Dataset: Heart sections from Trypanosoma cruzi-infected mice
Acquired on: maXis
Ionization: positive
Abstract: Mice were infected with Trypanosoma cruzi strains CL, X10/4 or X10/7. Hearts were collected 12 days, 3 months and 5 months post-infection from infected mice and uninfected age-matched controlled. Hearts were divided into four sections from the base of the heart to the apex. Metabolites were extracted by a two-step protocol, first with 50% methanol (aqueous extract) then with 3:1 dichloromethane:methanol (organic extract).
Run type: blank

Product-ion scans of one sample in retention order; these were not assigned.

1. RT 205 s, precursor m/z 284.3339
86.100 (11); 97.065 (15); 98.069 (13); 120.092 (17); 127.983 (17); 144.095 (8); 144.183 (7); 145.106 (11); 149.047 (9); 149.136 (9); 167.011 (16); 223.209 (11); 228.896 (10); 245.134 (13); 247.240 (12); 284.333 (100)

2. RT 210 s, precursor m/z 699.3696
81.072 (11); 83.087 (8); 86.099 (21); 89.061 (4); 93.070 (4); 95.089 (10); 98.984 (4); 99.044 (10); 109.104 (6); 125.003 (15); 139.078 (3); 155.016 (4); 155.083 (4); 173.085 (4); 184.075 (100); 185.077 (4); 249.757 (3); 252.015 (3); 341.308 (16); 395.323 (4); 439.343 (32); 440.345 (11); 441.337 (4); 559.352 (4)

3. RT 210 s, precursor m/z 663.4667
81.071 (7); 86.098 (37); 87.100 (6); 88.041 (4); 91.057 (3); 95.088 (5); 98.984 (4); 104.108 (6); 111.047 (8); 119.094 (3); 125.001 (27); 139.040 (4); 184.075 (100); 185.078 (5); 310.315 (3); 341.302 (5); 521.396 (4); 663.468 (36)

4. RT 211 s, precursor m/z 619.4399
81.038 (3); 81.071 (10); 84.083 (3); 86.098 (36); 86.123 (3); 91.062 (3); 93.060 (3); 95.088 (3); 98.985 (7); 111.050 (3); 114.970 (3); 121.029 (5); 124.045 (3); 125.002 (34); 129.052 (3); 139.040 (3); 140.992 (3); 154.946 (3); 173.083 (3); 173.114 (5); 184.076 (70); 185.076 (9); 206.118 (3); 221.885 (4); 241.108 (3); 255.121 (3); 268.926 (3); 284.117 (3); 341.310 (6); 369.251 (2); 437.229 (3); 473.263 (4); 479.382 (3); 555.906 (3); 558.850 (3); 619.440 (100)

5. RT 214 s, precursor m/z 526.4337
79.056 (7); 81.071 (9); 82.096 (6); 83.088 (9); 86.062 (6); 86.098 (55); 88.041 (19); 89.059 (8); 91.058 (6); 93.072 (10); 95.052 (5); 98.985 (8); 104.109 (48); 105.076 (6); 114.949 (7); 119.088 (11); 123.080 (13); 125.003 (33); 127.007 (6); 133.085 (6); 162.993 (6); 184.074 (100); 185.074 (12); 228.182 (6); 239.155 (6); 275.050 (8); 327.200 (21); 341.310 (12); 342.310 (8); 349.190 (7); 362.261 (6); 385.270 (6); 389.311 (8); 395.230 (6); 524.379 (20); 526.434 (10)

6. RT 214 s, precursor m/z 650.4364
81.072 (7); 86.098 (29); 104.108 (4); 125.002 (28); 184.076 (100); 341.312 (4)

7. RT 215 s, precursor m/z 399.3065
83.087 (11); 86.098 (15); 95.049 (14); 123.083 (10); 130.075 (9); 147.080 (11); 149.964 (14); 151.150 (14); 154.952 (14); 164.984 (10); 171.992 (11); 173.925 (11); 188.948 (9); 192.979 (9); 212.915 (13); 220.064 (4); 240.938 (10); 248.966 (8); 264.269 (10); 266.209 (11); 288.204 (12); 395.147 (7); 399.310 (100)

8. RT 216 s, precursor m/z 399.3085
95.052 (8); 107.084 (8); 109.104 (8); 111.082 (9); 113.111 (9); 115.057 (10); 121.103 (9); 123.122 (7); 132.999 (9); 135.116 (8); 148.112 (10); 155.007 (11); 157.014 (8); 175.915 (9); 177.962 (11); 184.071 (8); 184.931 (9); 190.923 (8); 190.960 (9); 196.925 (13); 209.967 (8); 215.931 (12); 237.074 (11); 248.949 (8); 252.152 (10); 264.272 (11); 265.258 (7); 273.970 (11); 283.142 (8); 308.905 (8); 333.314 (9); 337.107 (8); 357.144 (8); 379.317 (9); 397.258 (6); 399.311 (100)

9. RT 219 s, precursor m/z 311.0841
79.058 (15); 83.086 (9); 85.067 (12); 92.051 (100); 97.066 (10); 100.061 (13); 108.047 (36); 109.046 (12); 110.065 (10); 111.025 (12); 111.043 (8); 116.068 (13); 124.047 (13); 128.044 (4); 136.077 (12); 136.126 (10); 138.950 (10); 139.049 (18); 141.051 (9); 141.100 (9); 154.062 (9); 156.009 (16); 156.078 (92); 158.110 (8); 177.010 (7); 196.942 (7); 201.095 (9); 208.928 (8); 218.020 (13); 218.873 (12); 227.022 (9); 228.940 (10); 246.107 (4); 309.112 (7)

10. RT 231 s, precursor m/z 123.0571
78.039 (9); 80.051 (100); 96.046 (12); 123.056 (91)

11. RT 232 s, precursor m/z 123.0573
78.035 (7); 80.052 (100); 96.046 (60); 123.057 (74)

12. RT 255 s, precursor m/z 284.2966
81.070 (15); 83.013 (12); 88.072 (5); 92.954 (11); 100.113 (10); 121.104 (12); 135.118 (14); 136.086 (14); 139.042 (15); 143.087 (14); 144.138 (10); 151.156 (12); 158.160 (10); 185.972 (16); 193.878 (8); 210.877 (14); 228.896 (8); 246.906 (13); 248.914 (6); 267.287 (8); 284.300 (100)
